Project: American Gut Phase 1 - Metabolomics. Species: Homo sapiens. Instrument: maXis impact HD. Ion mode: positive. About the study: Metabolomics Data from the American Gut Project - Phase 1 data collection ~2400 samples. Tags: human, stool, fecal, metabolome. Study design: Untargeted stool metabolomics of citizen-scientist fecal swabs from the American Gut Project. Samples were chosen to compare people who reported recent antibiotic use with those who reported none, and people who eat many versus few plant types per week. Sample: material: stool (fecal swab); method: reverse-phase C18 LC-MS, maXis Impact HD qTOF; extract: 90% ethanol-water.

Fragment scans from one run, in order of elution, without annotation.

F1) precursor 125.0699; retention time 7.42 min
83.0621 (100)
108.0616 (52)

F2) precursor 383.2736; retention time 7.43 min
144.0767 (5)
179.0121 (7)
223.8896 (5)
237.9067 (4)
307.0995 (3)
383.2782 (100)

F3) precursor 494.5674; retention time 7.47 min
151.0102 (9)
155.0113 (6)
156.0210 (7)
284.2574 (6)
346.7822 (5)
373.2357 (8)
376.2892 (7)
387.8133 (6)
407.4296 (5)
470.8069 (7)
475.4076 (7)
492.2918 (5)
492.3381 (5)
492.7985 (6)
494.5717 (100)

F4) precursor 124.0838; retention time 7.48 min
80.0807 (2)
107.0579 (2)
124.0859 (100)

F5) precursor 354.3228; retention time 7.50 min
77.0076 (7)
89.0451 (7)
99.0648 (7)
117.0707 (7)
131.0880 (15)
133.0630 (10)
147.0813 (9)
155.1735 (10)
209.1583 (12)
215.1277 (7)
230.1144 (9)
281.2140 (10)
295.2874 (8)
310.3156 (7)
311.2945 (8)
313.2894 (16)
314.2907 (7)
327.3421 (7)
331.3015 (100)
332.3151 (12)
340.8357 (9)
352.3533 (10)

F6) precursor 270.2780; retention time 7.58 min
254.2500 (5)
270.2778 (100)

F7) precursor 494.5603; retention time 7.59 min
98.9813 (8)
99.0804 (7)
117.0759 (6)
133.0850 (8)
137.1090 (11)
160.1414 (7)
177.1100 (11)
219.1181 (8)
229.1218 (8)
258.2781 (5)
267.1592 (8)
267.3099 (12)
268.3015 (9)
303.0058 (5)
315.2293 (8)
335.1776 (6)
346.9651 (5)
347.1302 (8)
351.6957 (9)
431.6851 (7)
447.0600 (10)
494.5649 (100)

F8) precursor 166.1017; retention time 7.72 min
83.0579 (5)
106.8995 (5)
124.0872 (100)
125.0711 (12)
149.0866 (5)

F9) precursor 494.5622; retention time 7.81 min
97.1000 (9)
123.1112 (8)
184.1373 (6)
205.1968 (9)
221.0041 (9)
357.3436 (7)
408.9306 (9)
489.4983 (7)
489.7272 (6)
492.5669 (12)
494.5620 (100)

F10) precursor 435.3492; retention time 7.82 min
98.9842 (100)
116.9919 (13)
170.1927 (3)
180.9634 (3)
195.9907 (6)
200.9896 (4)
227.1973 (4)
271.8076 (4)
337.1181 (5)
387.2479 (3)

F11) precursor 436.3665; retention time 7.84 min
98.9833 (100)
116.9949 (25)
187.0539 (4)
239.1447 (4)
267.1711 (10)
296.8143 (5)
357.2217 (4)
401.7833 (4)

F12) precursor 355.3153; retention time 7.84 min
75.0250 (9)
77.0039 (7)
85.1023 (6)
96.0420 (7)
99.0606 (6)
100.0626 (8)
101.0407 (7)
113.0811 (8)
129.0747 (6)
135.0825 (7)
148.1263 (7)
149.0991 (6)
179.0693 (8)
214.0876 (5)
285.2654 (8)
295.2732 (5)
315.2612 (9)
331.3042 (100)
332.3064 (26)
335.3167 (5)
349.3102 (19)
353.2656 (8)

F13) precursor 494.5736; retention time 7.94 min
98.9835 (65)
116.9943 (98)
155.0077 (52)
172.9913 (52)
175.1441 (57)
177.1150 (100)
181.0791 (48)
186.1202 (50)
239.0868 (55)
242.2846 (72)
270.3107 (68)
347.7714 (40)
375.2563 (62)
376.2577 (55)
384.9676 (70)
437.2171 (65)
465.3960 (52)
489.1732 (48)
490.7799 (45)
492.5507 (90)

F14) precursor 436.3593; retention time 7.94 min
98.9837 (100)
109.0615 (4)
116.9961 (14)
147.1231 (4)
194.9948 (4)
199.0925 (5)
214.1247 (4)
327.2889 (7)
421.3425 (3)
434.3804 (3)

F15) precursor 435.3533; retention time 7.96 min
85.1012 (6)
98.9841 (100)
101.0943 (3)
113.1345 (6)
116.9948 (13)
127.1467 (4)
146.0742 (6)
148.0646 (4)
198.0132 (4)
213.0861 (6)
267.1634 (8)
304.7909 (4)
397.1420 (4)
433.1193 (4)
433.2445 (4)

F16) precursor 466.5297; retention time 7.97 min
126.1020 (2)
135.0825 (4)
145.1257 (4)
149.0729 (4)
149.1321 (4)
208.0658 (3)
217.2028 (5)
225.0565 (3)
243.0949 (4)
246.1907 (2)
290.1485 (2)
307.2657 (4)
309.7947 (4)
323.2712 (2)
385.7443 (3)
390.2333 (4)
419.2632 (3)
421.3434 (3)
464.2811 (2)
466.5353 (100)

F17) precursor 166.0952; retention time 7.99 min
84.0472 (10)
123.0889 (8)
124.0862 (100)
125.0641 (6)
125.0833 (18)
126.0925 (6)
135.0517 (7)
147.0920 (6)
148.0882 (15)
166.0952 (92)

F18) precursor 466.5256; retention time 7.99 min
123.0905 (5)
126.0213 (5)
163.1335 (5)
187.1510 (4)
197.0577 (5)
209.0680 (4)
228.0491 (4)
248.0965 (3)
273.1857 (3)
298.0931 (6)
327.8057 (4)
333.1687 (5)
451.3072 (5)
466.5323 (100)

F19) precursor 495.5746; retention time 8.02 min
85.0962 (6)
98.9841 (22)
243.2852 (8)
264.0412 (6)
284.8107 (5)
308.0560 (6)
327.1991 (5)
370.7398 (10)
373.1982 (5)
433.2873 (8)
433.3547 (7)
436.3717 (7)
478.8218 (7)
495.5703 (100)

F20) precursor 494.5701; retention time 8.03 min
98.9779 (4)
99.1162 (3)
132.1029 (3)
199.2062 (4)
216.1330 (5)
242.2454 (4)
259.1377 (3)
405.7837 (3)
491.4705 (4)
494.5680 (100)

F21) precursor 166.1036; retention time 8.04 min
84.0432 (14)
107.0624 (7)
124.0871 (100)
125.0674 (14)
125.0865 (6)
126.9728 (13)
138.0396 (7)
148.0754 (7)

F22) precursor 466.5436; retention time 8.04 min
135.1046 (55)
155.0101 (58)
171.1161 (75)
177.1180 (68)
191.1535 (100)
214.2121 (48)
225.0409 (55)
227.0415 (53)
231.2151 (50)
283.2688 (68)
296.9177 (68)
330.8546 (60)
341.2838 (75)
344.1945 (45)
415.7444 (40)
449.0314 (60)
452.7774 (73)

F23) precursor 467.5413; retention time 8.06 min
93.0684 (8)
121.0993 (7)
191.1419 (10)
205.1865 (5)
228.2261 (5)
234.0773 (9)
242.2808 (9)
287.0072 (7)
288.1635 (5)
298.1402 (6)
305.1689 (7)
341.2820 (7)
385.1774 (5)
406.3112 (6)
432.7738 (5)
464.3853 (6)
467.5363 (100)

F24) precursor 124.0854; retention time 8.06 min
84.0574 (2)
107.0590 (2)
124.0865 (100)

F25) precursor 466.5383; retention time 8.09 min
99.1157 (5)
123.1136 (4)
172.1089 (4)
177.1127 (4)
179.1709 (4)
225.0362 (4)
227.1794 (4)
228.2317 (4)
270.3222 (3)
271.2051 (4)
271.2946 (5)
281.2423 (4)
283.0444 (4)
283.2227 (4)
312.3351 (4)
343.2902 (4)
344.1714 (4)
345.3520 (3)
421.3516 (3)
424.2086 (3)
464.0831 (3)
466.5341 (100)

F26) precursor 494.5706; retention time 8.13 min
82.0761 (4)
97.1002 (4)
98.9840 (8)
119.0826 (3)
156.0150 (5)
175.1435 (4)
229.0447 (7)
235.1717 (3)
267.1643 (2)
268.2955 (4)
269.9452 (4)
283.1681 (3)
295.1877 (3)
311.2559 (5)
435.3574 (3)
436.3554 (3)
453.3227 (3)
477.3745 (2)
494.5668 (100)

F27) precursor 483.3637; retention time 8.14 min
87.0377 (11)
142.9635 (7)
321.2677 (9)
437.1146 (5)
465.3449 (4)
465.3925 (5)
480.5565 (14)
481.2754 (5)
481.4352 (7)
481.5480 (19)
483.3688 (100)

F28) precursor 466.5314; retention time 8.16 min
136.0746 (6)
141.8706 (6)
149.1304 (5)
159.1230 (4)
161.1388 (6)
186.0839 (4)
199.1689 (4)
216.1787 (4)
229.1852 (6)
242.2312 (4)
256.2659 (4)
276.1229 (4)
282.8270 (3)
299.0706 (7)
310.8612 (5)
312.3268 (3)
335.2023 (4)
340.8032 (3)
341.2805 (9)
372.0981 (5)
464.2841 (4)
466.5360 (100)

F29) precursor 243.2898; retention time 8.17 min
85.1009 (61)
160.0946 (14)
226.1787 (15)
228.0878 (13)
243.2861 (100)

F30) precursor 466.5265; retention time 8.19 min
126.0184 (51)
133.0862 (60)
167.0704 (55)
206.0229 (100)
214.2141 (43)
215.1773 (72)
225.0587 (60)
227.0284 (51)
227.2360 (55)
284.0392 (43)
290.0118 (55)
300.0550 (38)
301.0608 (49)
304.1353 (45)
304.1689 (77)
343.2875 (55)
372.2179 (40)
387.7373 (53)
423.1616 (79)
449.0929 (60)
464.3411 (36)

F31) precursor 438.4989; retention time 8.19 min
89.0602 (16)
98.9835 (64)
116.9927 (19)
145.0769 (9)
171.1454 (11)
191.0939 (7)
199.1667 (7)
239.1468 (7)
258.2269 (15)
268.1751 (16)
282.1201 (10)
286.1846 (7)
377.1314 (5)
380.8206 (8)
398.1283 (7)
420.1618 (7)
436.3821 (8)
436.4784 (8)
438.4999 (100)

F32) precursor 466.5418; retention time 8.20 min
126.0181 (89)
135.1161 (54)
141.1646 (74)
183.2111 (54)
184.1206 (43)
185.1224 (57)
213.1603 (46)
225.0581 (52)
225.1541 (74)
235.0247 (52)
242.2497 (100)
249.0986 (59)
270.2712 (59)
300.0536 (46)
366.9955 (61)
378.0277 (61)
382.7530 (67)
387.3590 (48)
421.3474 (46)
428.4081 (67)
440.7149 (48)
464.2378 (48)

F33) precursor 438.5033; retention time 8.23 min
98.9403 (9)
98.9843 (62)
100.9869 (8)
174.0168 (5)
215.0833 (6)
220.1671 (6)
295.2719 (6)
303.1224 (8)
307.0952 (6)
336.8116 (4)
337.1732 (8)
367.2312 (9)
379.2036 (7)
438.5031 (100)

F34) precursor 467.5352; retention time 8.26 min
81.0690 (7)
101.0918 (9)
122.1021 (9)
126.0237 (22)
135.1215 (9)
203.1422 (7)
214.2077 (8)
214.2597 (11)
228.2057 (7)
233.1918 (15)
242.2881 (15)
273.2174 (9)
286.8268 (6)
341.2747 (8)
360.2120 (6)
365.2124 (7)
371.0992 (9)
424.7380 (10)
437.0458 (8)
437.2420 (11)
465.2355 (7)
467.5375 (100)

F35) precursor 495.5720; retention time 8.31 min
87.9771 (4)
89.0602 (5)
98.9848 (42)
118.0961 (6)
229.0542 (6)
239.1471 (5)
242.2784 (4)
243.2901 (4)
267.1725 (5)
267.7061 (6)
283.2618 (6)
284.8190 (6)
289.0214 (5)
368.8000 (4)
421.3691 (7)
441.8339 (3)
445.7421 (4)
457.3252 (6)
466.3106 (5)
492.5440 (3)
494.0023 (5)
495.5725 (100)

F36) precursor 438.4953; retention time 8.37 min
80.9367 (8)
98.9838 (100)
99.1188 (4)
100.9901 (7)
116.9947 (25)
123.1134 (6)
214.2543 (6)
227.0585 (5)
240.8858 (4)
268.1774 (4)
395.1666 (6)
395.2584 (4)
400.2878 (5)
436.3590 (4)

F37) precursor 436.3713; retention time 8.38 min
98.9838 (100)
116.9943 (11)
267.1747 (6)

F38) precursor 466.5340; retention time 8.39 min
95.0807 (3)
126.0201 (2)
145.1007 (4)
203.1772 (2)
213.1692 (2)
221.1428 (2)
223.0685 (2)
233.1758 (2)
239.1485 (2)
243.2055 (3)
254.0094 (3)
298.0645 (2)
304.1550 (3)
335.0011 (2)
339.2972 (2)
355.9655 (2)
370.2074 (3)
435.9778 (4)
448.0318 (2)
453.3213 (2)
455.8708 (2)
466.5334 (100)

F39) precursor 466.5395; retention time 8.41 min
107.0898 (2)
121.0992 (3)
126.0201 (7)
135.1257 (3)
176.0363 (2)
176.1151 (2)
180.9017 (2)
239.1458 (2)
306.8298 (2)
323.2762 (7)
333.1604 (2)
341.2760 (2)
345.1994 (2)
356.1951 (2)
378.2623 (3)
407.2289 (2)
423.0581 (2)
430.2643 (3)
446.3200 (2)
447.3335 (4)
464.3754 (3)
466.5346 (100)

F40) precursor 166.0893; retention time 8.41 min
84.0434 (10)
124.0877 (100)
125.0697 (7)
148.0831 (11)

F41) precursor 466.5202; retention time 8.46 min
123.1189 (60)
126.0215 (48)
131.0818 (60)
135.1189 (74)
137.0892 (56)
145.0995 (56)
149.1306 (100)
175.1274 (42)
175.1505 (38)
176.9842 (50)
180.1708 (42)
188.1487 (44)
250.9331 (62)
283.2406 (48)
299.2412 (40)
299.2833 (46)
340.1375 (46)
350.8059 (40)
407.2498 (48)
462.1988 (82)
464.3335 (34)
464.4281 (42)

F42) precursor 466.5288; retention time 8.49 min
109.0975 (90)
123.1169 (68)
217.1815 (65)
229.0450 (81)
239.1526 (55)
242.2819 (68)
245.1989 (65)
262.9952 (74)
299.0604 (52)
303.8884 (100)
323.2789 (61)
460.8734 (58)

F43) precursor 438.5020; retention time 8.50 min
98.9832 (54)
100.9888 (7)
116.9948 (7)
156.9609 (3)
169.0091 (2)
182.2111 (5)
183.0873 (3)
186.2216 (4)
213.1576 (2)
224.1965 (2)
256.2130 (3)
267.1723 (4)
268.1773 (4)
283.2160 (2)
315.1758 (4)
359.2419 (5)
377.3285 (4)
409.3991 (3)
418.3611 (3)
433.8947 (2)
436.3442 (3)
438.5020 (100)

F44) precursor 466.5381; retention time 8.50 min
117.0884 (7)
121.0667 (4)
141.0462 (3)
176.0723 (5)
197.0647 (3)
225.0380 (3)
227.2000 (4)
267.2114 (3)
270.3255 (4)
273.1502 (3)
277.1052 (3)
300.0556 (3)
302.1389 (2)
308.1320 (6)
323.2762 (3)
324.2740 (3)
324.7716 (4)
423.8675 (3)
447.2650 (3)
464.2784 (4)
464.4817 (4)
466.5351 (100)

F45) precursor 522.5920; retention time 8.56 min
99.0826 (4)
157.1186 (4)
191.1290 (5)
191.9081 (3)
213.1081 (3)
240.2635 (3)
360.0326 (2)
436.3141 (5)
462.1308 (3)
505.5063 (2)
519.5194 (3)
520.5775 (8)
522.5970 (100)

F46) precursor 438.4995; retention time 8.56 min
98.9840 (66)
116.9945 (9)
215.2532 (3)
217.2719 (5)
223.0950 (2)
227.2043 (3)
240.0103 (3)
255.0723 (6)
280.1886 (3)
331.0884 (3)
421.3837 (4)
432.8315 (2)
436.3109 (2)
436.3882 (3)
438.5025 (100)

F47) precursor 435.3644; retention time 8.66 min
98.9835 (100)
99.1178 (4)
116.9942 (11)
267.1714 (5)
433.2957 (3)

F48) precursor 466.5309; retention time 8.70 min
89.0605 (2)
95.0849 (2)
135.1150 (2)
149.1264 (2)
188.1535 (2)
199.1735 (2)
212.1990 (2)
225.0709 (1)
226.0393 (2)
238.0376 (1)
283.1683 (2)
284.8092 (2)
299.0831 (2)
300.9095 (2)
351.1995 (2)
355.0702 (2)
407.2433 (2)
413.7957 (1)
464.2538 (2)
464.3199 (2)
464.5191 (2)
466.5350 (100)

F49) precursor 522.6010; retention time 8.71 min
171.0870 (4)
184.1130 (3)
188.9114 (4)
190.9073 (4)
257.2601 (2)
270.2876 (5)
270.3104 (3)
283.2679 (2)
289.0659 (3)
291.8281 (3)
294.3082 (3)
301.0228 (3)
350.3022 (2)
465.2197 (3)
475.4794 (2)
498.4731 (3)
518.5197 (3)
519.3676 (2)
519.5148 (2)
519.5999 (3)
520.5770 (8)
522.5975 (100)

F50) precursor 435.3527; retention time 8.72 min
98.9835 (100)
116.9941 (13)
267.1708 (9)
435.3566 (4)

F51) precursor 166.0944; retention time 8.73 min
83.0587 (3)
84.0434 (4)
107.0615 (4)
123.0865 (4)
124.0859 (84)
125.0724 (9)
147.0899 (3)
166.0961 (100)

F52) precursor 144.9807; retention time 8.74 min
103.0504 (8)
104.0470 (7)
121.9661 (100)
129.0290 (5)
131.9566 (23)
134.1269 (5)
144.9822 (26)

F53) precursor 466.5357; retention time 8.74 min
147.1152 (3)
148.1120 (4)
163.1458 (3)
171.0202 (4)
177.1069 (2)
205.1604 (2)
207.0252 (4)
209.0691 (2)
217.1929 (3)
225.0444 (3)
231.9178 (3)
317.1589 (2)
323.2619 (3)
341.2816 (2)
349.2660 (2)
395.2444 (2)
403.7614 (2)
405.2355 (3)
464.1257 (2)
464.2473 (2)
464.3944 (3)
466.5351 (100)

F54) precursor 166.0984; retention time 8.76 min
83.0586 (11)
84.0425 (11)
124.0856 (97)
125.0705 (11)
125.0807 (11)
137.1082 (8)
142.9677 (8)
148.0834 (11)
166.0952 (100)

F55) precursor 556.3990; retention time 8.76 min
87.0440 (11)
117.0901 (100)
133.0836 (7)
175.1325 (38)
184.1363 (8)
186.1223 (8)
196.1458 (9)
215.1451 (23)
221.8758 (8)
232.0980 (9)
233.1782 (22)
244.1278 (7)
244.1659 (9)
273.1833 (15)
291.0873 (7)
291.2118 (12)
292.2173 (6)
299.0622 (11)
373.1052 (7)
515.3147 (11)
553.5166 (14)
554.4312 (16)

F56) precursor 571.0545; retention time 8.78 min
105.0669 (55)
121.0512 (62)
137.1328 (55)
170.1541 (55)
177.1047 (38)
184.2080 (60)
207.1131 (40)
215.1356 (51)
233.1700 (100)
257.9534 (38)
282.1154 (45)
283.2600 (45)
312.3352 (66)
317.2755 (85)
318.2569 (47)
329.1966 (47)
389.1764 (47)
451.3094 (72)
568.3550 (36)
569.3913 (34)
569.5516 (51)

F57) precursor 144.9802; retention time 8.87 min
85.0374 (4)
102.0734 (4)
104.0461 (20)
121.9645 (100)
122.9674 (3)
131.9602 (12)
144.9824 (35)

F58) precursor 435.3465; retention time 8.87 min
98.9830 (100)
116.9942 (7)
267.1699 (11)

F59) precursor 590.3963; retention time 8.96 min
77.0607 (9)
81.0317 (5)
87.0454 (10)
169.1223 (5)
175.1306 (9)
203.1237 (5)
244.1614 (5)
249.1617 (5)
288.2318 (9)
309.3264 (7)
310.2714 (6)
310.3105 (6)
327.3364 (7)
528.7072 (8)
531.2582 (10)
573.5214 (10)
575.8461 (5)
587.4836 (8)
587.5490 (100)
588.3131 (7)
588.3880 (6)
588.5505 (31)

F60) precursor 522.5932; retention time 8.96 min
118.8458 (3)
141.9378 (3)
190.8991 (11)
208.9147 (2)
270.9725 (2)
283.2592 (4)
285.0770 (3)
290.8215 (3)
299.0651 (3)
439.2380 (2)
465.2335 (2)
467.2973 (3)
491.4157 (2)
495.8247 (2)
505.5558 (2)
520.5946 (2)
522.5960 (100)
